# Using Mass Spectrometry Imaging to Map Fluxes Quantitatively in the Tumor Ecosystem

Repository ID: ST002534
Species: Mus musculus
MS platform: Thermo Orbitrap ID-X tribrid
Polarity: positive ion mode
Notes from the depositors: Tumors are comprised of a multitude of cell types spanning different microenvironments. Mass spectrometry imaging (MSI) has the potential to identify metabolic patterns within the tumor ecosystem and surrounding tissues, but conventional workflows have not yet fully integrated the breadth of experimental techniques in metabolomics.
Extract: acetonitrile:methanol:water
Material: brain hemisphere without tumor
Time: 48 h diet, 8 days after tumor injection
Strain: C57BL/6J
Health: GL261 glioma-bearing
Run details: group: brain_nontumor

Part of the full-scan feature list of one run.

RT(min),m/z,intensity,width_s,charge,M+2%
13.85,510.767,7.0e3,10,-,-
13.85,103.075,5.9e3,24,-,-
13.85,312.850,5.4e3,12,-,-
13.85,292.904,5.2e3,14,-,-
13.85,116.002,5.0e3,18,-,-
13.85,147.113,4.6e3,20,-,-
13.85,161.050,4.1e3,22,-,-
13.85,134.012,3.9e3,18,-,-
13.85,115.087,3.7e3,14,-,-
13.85,318.829,3.7e3,10,-,-
13.85,114.055,3.7e3,110,-,-
13.85,470.803,3.5e3,10,-,-
13.85,642.766,3.5e3,8,-,-
13.85,124.039,2.6e3,90,-,-
13.85,100.112,2.4e3,22,-,-
13.85,143.039,2.2e3,22,-,-
13.85,252.144,2.1e3,26,-,-
13.88,450.829,2.2e4,10,-,-
13.88,179.061,1.1e4,14,-,-
13.88,604.811,6.4e3,14,-,-
13.88,274.894,5.7e3,14,-,-
13.88,648.775,5.6e3,8,-,-
13.88,452.805,5.1e3,12,-,-
13.88,104.037,4.6e3,22,-,-
13.88,137.050,3.0e3,22,-,-
13.88,130.086,3.0e3,28,-,-
13.92,412.873,3.9e4,12,-,-
13.92,434.855,3.5e4,8,-,-
13.92,173.478,3.1e4,10,-,-
13.92,236.950,2.6e4,125,-,-
13.92,123.964,2.5e4,45,-,-
13.92,173.477,2.3e4,22,-,-
13.92,258.891,1.9e4,14,-,-
13.92,588.837,1.6e4,10,-,-
13.92,198.950,1.6e4,8,-,-
13.92,610.819,1.3e4,10,-,-
13.92,393.920,1.3e4,123,-,-
13.92,414.849,1.2e4,12,-,-
13.92,436.831,1.2e4,12,-,-
13.92,472.811,1.2e4,12,-,-
13.92,112.050,1.2e4,8,-,-
13.92,280.873,1.1e4,12,-,-
13.92,456.837,1.1e4,8,-,-
13.92,390.891,1.1e4,16,-,-
13.92,352.927,1.0e4,16,-,-
13.92,454.829,9.9e3,16,-,-
13.92,590.801,9.1e3,8,-,-
13.92,626.793,9.1e3,8,-,-
13.92,100.076,8.9e3,32,-,-
13.92,612.782,8.9e3,12,-,-
13.92,612.795,8.7e3,8,-,-
13.92,494.793,8.5e3,12,-,-
13.92,434.846,8.0e3,8,-,-
13.92,296.876,7.8e3,10,-,-
13.92,566.855,7.6e3,8,-,-
13.92,234.077,7.4e3,40,-,-
13.92,132.065,7.4e3,10,-,-
13.92,476.811,7.2e3,12,-,-
13.92,195.123,6.5e3,28,-,-
13.92,632.800,6.5e3,10,-,-
13.92,238.907,6.2e3,10,-,-
13.92,664.748,5.9e3,10,-,-
13.92,213.095,5.8e3,46,-,-
13.92,492.785,5.7e3,10,-,-
13.92,478.819,5.6e3,6,-,-
13.92,99.055,5.5e3,44,-,-
13.92,414.871,5.5e3,10,-,-
13.92,314.886,5.4e3,8,-,-
13.92,128.953,5.4e3,12,-,-
13.92,302.855,5.2e3,6,-,-
13.92,113.071,5.1e3,10,-,-
13.92,145.985,5.1e3,16,-,-
13.92,125.107,5.0e3,8,-,-
13.92,123.080,4.5e3,26,-,-
13.92,130.050,3.4e3,10,-,-
13.95,98.984,3.0e4,34,-,-
13.95,190.107,8.3e3,26,-,-
13.95,163.133,5.0e3,14,-,-
13.95,432.847,4.4e3,20,-,-
13.95,102.055,3.7e3,34,-,-
13.95,152.071,3.6e3,30,-,-
13.95,137.046,3.1e3,54,-,-
13.98,91.029,1.1e4,22,-,-
13.98,161.050,5.0e3,8,-,-
13.98,113.107,4.1e3,20,-,-
13.98,159.113,4.0e3,54,-,-
13.98,173.081,3.6e3,12,-,-
13.98,764.799,2.3e3,16,-,-
13.98,516.804,2.2e3,12,-,-
13.98,590.813,2.2e3,28,-,-
14.02,277.972,9.7e3,54,-,-
14.02,202.924,6.8e3,20,-,-
14.02,144.065,3.1e3,18,-,-
14.02,236.946,2.4e3,36,-,-
14.02,97.005,2.4e3,36,-,-
14.02,456.827,2.3e3,14,-,-
14.02,634.764,2.3e3,88,-,-
14.05,748.827,7.0e3,115,-,-
14.05,115.087,3.4e3,14,-,-
14.05,218.940,2.7e3,36,-,-
14.05,75.100,2.3e3,10,-,-
14.08,235.966,2.8e4,129,-,-
14.08,352.928,1.9e4,18,-,-
14.08,98.983,8.5e3,22,-,-
14.08,220.932,6.8e3,12,-,-
14.08,157.028,6.2e3,14,-,-
14.08,235.963,3.4e3,111,-,-
14.08,114.055,2.3e3,12,-,-
14.11,80.049,6.2e3,32,-,-
14.11,116.002,5.9e3,14,-,-
14.11,374.905,5.2e3,74,-,-
14.11,102.055,4.1e3,8,-,-
14.11,172.116,3.0e3,36,-,-
14.11,728.822,3.0e3,12,-,-
14.11,253.977,2.3e3,78,-,-
14.11,111.092,2.2e3,10,-,-
14.15,259.966,2.3e4,129,-,-
14.15,128.954,9.0e3,16,-,-
14.15,86.060,8.0e3,20,-,-
14.15,190.107,7.8e3,34,-,-
14.15,161.050,6.7e3,20,-,-
14.15,120.024,6.5e3,30,-,-
14.15,100.076,6.2e3,10,-,-
14.15,72.081,5.4e3,20,-,-
14.15,84.044,4.9e3,14,-,-
14.15,126.055,4.5e3,111,-,-
14.15,96.044,4.3e3,14,-,-
14.15,125.071,3.5e3,28,-,-
14.15,139.123,3.4e3,8,-,-
14.15,171.149,3.3e3,34,-,-
14.15,156.077,2.6e3,86,-,-
14.15,258.932,2.5e3,58,-,-
14.15,792.791,2.2e3,58,-,-
14.18,141.051,5.8e3,30,-,-
14.18,750.804,3.7e3,26,-,-
14.18,109.076,2.6e3,14,-,-
14.18,377.936,2.2e3,52,-,-
14.18,462.845,2.2e3,76,-,-
14.22,112.051,7.7e3,30,-,-
14.22,83.060,5.5e3,22,-,-
14.22,199.180,4.8e3,50,-,-
14.22,111.055,4.2e3,34,-,-
14.22,137.050,3.9e3,56,-,-
14.22,86.096,3.5e3,18,-,-
14.22,110.060,3.2e3,20,-,-
14.22,337.944,2.3e3,117,-,-
14.22,124.076,2.1e3,40,-,-
14.25,114.066,2.9e4,22,-,-
14.25,376.893,2.0e4,125,-,-
14.25,128.953,8.5e3,10,-,-
14.25,139.018,6.0e3,30,-,-
14.25,220.932,5.6e3,10,-,-
14.25,97.991,5.0e3,22,-,-
14.25,143.040,5.0e3,48,-,-
14.25,134.012,4.7e3,56,-,-
14.25,257.948,4.5e3,62,-,-
14.25,100.024,3.8e3,52,-,-
14.25,123.040,3.4e3,72,-,-
14.25,105.055,3.3e3,16,-,-
14.25,278.980,3.0e3,60,-,-
14.28,89.060,5.1e3,20,-,-
14.28,95.060,3.9e3,20,-,-
14.28,173.081,3.9e3,16,-,-
14.28,198.001,3.1e3,24,-,-
14.31,299.959,6.7e3,123,-,-
14.31,358.892,2.8e3,66,-,-
14.31,111.080,2.5e3,28,-,-
14.35,202.925,5.5e3,42,-,-
14.35,96.044,4.6e3,14,-,-
14.35,86.096,4.2e3,14,-,-
14.35,102.055,3.8e3,14,-,-
14.38,98.984,3.0e4,32,-,-
14.38,354.939,5.1e3,119,-,-
14.38,147.113,3.7e3,30,-,-
14.38,173.081,3.6e3,10,-,-
14.41,173.478,9.2e3,24,-,-
14.41,72.081,5.1e3,14,-,-
14.41,198.949,5.0e3,14,-,-
14.41,418.869,3.4e3,60,-,-
14.41,105.055,3.4e3,10,-,-
14.41,132.065,3.1e3,30,-,-
14.41,118.086,3.0e3,46,-,-
14.41,130.086,3.0e3,26,-,-
14.41,171.149,2.5e3,8,-,-
14.45,131.118,7.3e3,14,-,-
14.45,89.060,6.2e3,16,-,-
14.45,130.966,5.5e3,14,-,-
14.45,163.133,5.3e3,50,-,-
14.45,220.932,4.8e3,24,-,-
14.45,139.123,4.2e3,12,-,-
14.45,130.050,3.7e3,52,-,-
14.45,74.060,3.3e3,22,-,-
14.45,109.076,3.3e3,18,-,-
14.45,100.039,2.6e3,44,-,-
14.45,638.808,2.2e3,34,-,-
14.45,152.057,2.2e3,38,-,-
14.48,158.958,1.4e4,6,-,-
14.48,123.080,4.7e3,24,-,-
14.48,139.018,4.4e3,16,-,-
14.48,170.118,4.2e3,30,-,-
14.48,159.061,4.2e3,42,-,-
14.48,123.100,3.3e3,26,-,-
14.48,111.092,2.7e3,30,-,-
14.48,120.056,2.1e3,67,-,-
14.51,172.097,2.8e3,24,-,-
14.55,212.092,5.2e4,30,-,-
14.55,352.928,1.8e4,28,-,-
14.55,103.075,4.9e3,14,-,-
14.55,132.077,2.9e3,44,-,-
14.55,152.057,2.2e3,26,-,-
14.55,204.089,2.1e3,18,-,-
14.58,173.081,3.9e3,8,-,-
14.58,109.076,3.3e3,14,-,-
14.58,91.054,3.3e3,61,-,-
14.58,206.154,2.7e3,10,-,-
14.58,151.096,2.7e3,18,-,-
14.58,141.066,2.3e3,44,-,-
14.58,638.777,2.1e3,58,-,-
14.58,335.926,2.1e3,52,-,-
14.61,177.975,1.2e4,30,-,-
14.61,103.956,7.1e3,30,-,-
14.61,191.091,6.8e3,111,-,-
14.61,95.060,5.9e3,10,-,-
14.61,139.123,5.5e3,10,-,-
14.61,83.060,5.2e3,18,-,-
14.61,113.071,5.1e3,44,-,-
14.61,147.113,4.3e3,16,-,-
14.61,111.055,3.9e3,20,-,-
14.61,74.060,3.3e3,12,-,-
14.61,159.061,2.8e3,8,-,-
14.61,614.807,2.3e3,56,-,-
14.61,186.076,2.3e3,48,-,-
14.65,146.980,5.6e4,44,-,-
14.65,79.042,1.0e4,20,-,-
14.65,86.060,8.7e3,34,-,-
14.65,114.091,8.6e3,32,-,-
14.65,190.107,8.6e3,18,-,-
14.65,112.051,7.9e3,24,-,-
14.65,80.049,5.9e3,22,-,-
14.65,170.117,4.0e3,14,-,-
14.65,302.884,3.5e3,66,-,-
14.65,132.965,3.5e3,42,-,-
14.65,111.080,2.8e3,22,-,-
14.65,150.077,2.2e3,28,-,-
14.68,72.081,5.9e3,10,-,-
14.68,132.102,5.7e3,82,-,-
14.68,130.966,5.4e3,14,-,-
14.68,75.100,3.3e3,24,-,-
14.68,69.033,3.1e3,56,-,-
14.71,131.118,8.9e3,18,-,-
14.71,88.076,6.2e3,64,-,-
14.71,139.123,5.4e3,8,-,-
14.71,123.100,4.1e3,16,-,-
14.71,111.092,4.1e3,16,-,-
14.71,105.070,3.8e3,53,-,-
14.71,98.060,3.4e3,28,-,-
14.71,199.987,3.2e3,133,-,-
14.71,278.906,3.0e3,117,-,-
14.71,100.112,2.7e3,54,-,-
14.71,75.055,2.3e3,50,-,-
14.71,134.071,2.1e3,14,-,-
14.75,574.839,1.0e4,119,-,-
14.75,100.076,8.5e3,40,-,-
14.75,103.075,5.9e3,53,-,-
14.75,102.055,5.3e3,40,-,-
14.75,116.002,5.1e3,14,-,-
14.75,195.123,4.9e3,71,-,-
14.75,139.018,4.9e3,26,-,-
14.75,159.113,3.7e3,18,-,-
14.75,159.061,3.1e3,12,-,-
14.75,164.067,3.1e3,66,-,-
14.75,136.076,2.4e3,58,-,-
14.75,200.128,2.2e3,100,-,-
14.75,106.086,2.1e3,62,-,-
14.78,275.988,6.8e3,131,-,-
14.78,277.972,6.2e3,12,-,-
14.78,116.071,5.3e3,12,-,-
14.78,111.055,4.6e3,32,-,-
14.78,105.954,3.5e3,36,-,-
14.78,114.055,3.5e3,24,-,-
14.81,72.081,5.5e3,8,-,-
14.81,113.107,5.0e3,42,-,-
14.81,144.065,4.2e3,12,-,-
14.81,96.044,4.0e3,18,-,-
14.81,86.096,3.4e3,24,-,-
14.81,152.071,2.9e3,44,-,-
14.81,124.039,2.8e3,73,-,-
14.85,81.045,1.2e4,38,-,-
14.85,177.975,1.1e4,22,-,-
14.85,161.050,7.8e3,22,-,-
14.85,157.028,6.1e3,35,-,-
14.85,123.080,5.0e3,20,-,-
14.85,84.044,4.9e3,40,-,-
14.85,105.055,3.8e3,49,-,-
14.85,109.076,3.3e3,16,-,-
14.85,110.071,2.5e3,30,-,-
14.88,173.477,1.0e4,44,-,-
14.88,114.091,8.7e3,16,-,-
14.88,220.932,6.1e3,18,-,-
14.88,188.070,5.2e3,22,-,-
14.88,143.040,4.7e3,16,-,-
14.88,99.055,4.6e3,32,-,-
14.88,125.107,3.7e3,16,-,-
14.88,110.060,3.5e3,16,-,-
14.88,331.954,2.3e3,103,-,-
14.88,212.897,2.2e3,47,-,-
14.88,427.378,2.2e3,82,-,-
14.88,183.101,2.1e3,75,-,-
14.91,74.096,3.2e4,22,-,-
14.91,86.060,7.6e3,16,-,-
14.91,236.934,5.0e3,72,-,-
14.91,155.070,2.7e3,56,-,-
14.91,610.808,2.2e3,20,-,-
14.95,161.050,6.6e3,12,-,-
14.95,154.123,4.2e3,32,-,-
14.95,89.060,4.2e3,10,-,-
14.95,414.862,3.1e3,79,-,-
14.98,113.107,4.8e3,12,-,-
14.98,101.071,2.4e3,65,-,-
15.01,158.154,6.6e3,24,-,-
15.01,141.051,6.3e3,30,-,-
15.01,83.060,5.3e3,14,-,-
15.01,120.024,5.2e3,12,-,-
15.01,113.071,4.8e3,22,-,-
15.01,132.102,4.0e3,8,-,-
15.01,132.066,3.7e3,22,-,-
15.01,134.012,3.6e3,20,-,-
15.01,111.092,3.4e3,16,-,-
15.01,151.096,3.3e3,14,-,-
15.01,132.077,2.4e3,26,-,-
15.01,129.066,2.4e3,47,-,-
15.01,322.186,2.3e3,33,-,-
15.04,130.966,7.3e3,20,-,-
15.04,72.081,5.5e3,12,-,-
15.04,123.100,5.2e3,20,-,-
15.04,145.985,5.1e3,16,-,-
15.04,137.050,4.2e3,27,-,-
15.04,284.197,3.6e3,43,-,-
15.04,137.071,2.1e3,105,-,-
15.08,91.029,8.7e3,14,-,-
15.08,100.076,8.2e3,26,-,-
15.08,130.050,4.8e3,24,-,-
15.08,147.113,4.2e3,16,-,-
15.08,143.040,3.9e3,8,-,-
15.08,159.113,3.6e3,24,-,-
15.08,126.091,3.0e3,75,-,-
15.08,436.831,2.6e3,22,-,-
15.08,134.081,2.1e3,12,-,-
15.11,212.092,5.4e4,79,-,-
15.11,277.972,6.4e3,20,-,-
15.11,220.932,4.9e3,24,-,-
15.11,170.118,4.6e3,22,-,-
15.14,726.845,8.7e3,117,-,-
15.14,139.123,6.4e3,28,-,-
15.14,120.024,5.9e3,14,-,-
15.14,123.080,5.7e3,39,-,-
15.14,116.071,5.1e3,22,-,-
15.14,125.071,4.6e3,41,-,-
15.14,110.060,3.8e3,8,-,-
15.14,114.055,3.3e3,18,-,-
15.14,772.788,2.9e3,83,-,-
15.14,638.777,2.7e3,47,-,-
15.14,111.080,2.2e3,20,-,-
15.14,210.899,2.2e3,28,-,-
15.18,550.881,2.8e4,123,-,-
15.18,130.159,1.3e4,57,-,-
15.18,131.118,8.7e3,24,-,-
15.18,161.050,7.4e3,27,-,-
15.18,83.060,6.7e3,12,-,-
15.18,84.044,6.3e3,14,-,-
15.18,80.049,6.1e3,22,-,-
15.18,102.055,6.0e3,14,-,-
15.18,128.953,5.4e3,16,-,-
15.18,113.107,5.2e3,20,-,-
15.18,72.081,5.2e3,14,-,-
15.18,99.055,5.1e3,12,-,-
15.18,113.071,4.9e3,16,-,-
15.18,132.102,4.1e3,8,-,-
15.18,105.954,3.8e3,26,-,-
15.18,199.180,3.7e3,10,-,-
15.18,86.096,3.5e3,24,-,-
15.18,172.116,3.0e3,16,-,-
15.18,109.076,2.7e3,14,-,-
15.18,136.076,2.4e3,14,-,-
15.18,198.124,2.4e3,93,-,-
15.21,104.071,1.5e4,111,-,-
15.21,103.956,8.8e3,18,-,-
15.21,112.051,8.7e3,22,-,-
15.21,88.076,7.9e3,30,-,-
15.21,130.966,6.1e3,16,-,-
15.21,96.044,5.3e3,12,-,-
15.21,170.118,4.3e3,10,-,-
15.21,115.087,3.8e3,53,-,-
15.21,125.107,3.6e3,24,-,-
15.21,152.071,3.5e3,22,-,-
15.21,118.086,3.4e3,31,-,-
15.21,93.040,2.4e3,43,-,-
15.21,144.102,2.2e3,30,-,-
15.24,114.091,8.7e3,16,-,-
15.24,147.113,4.4e3,39,-,-
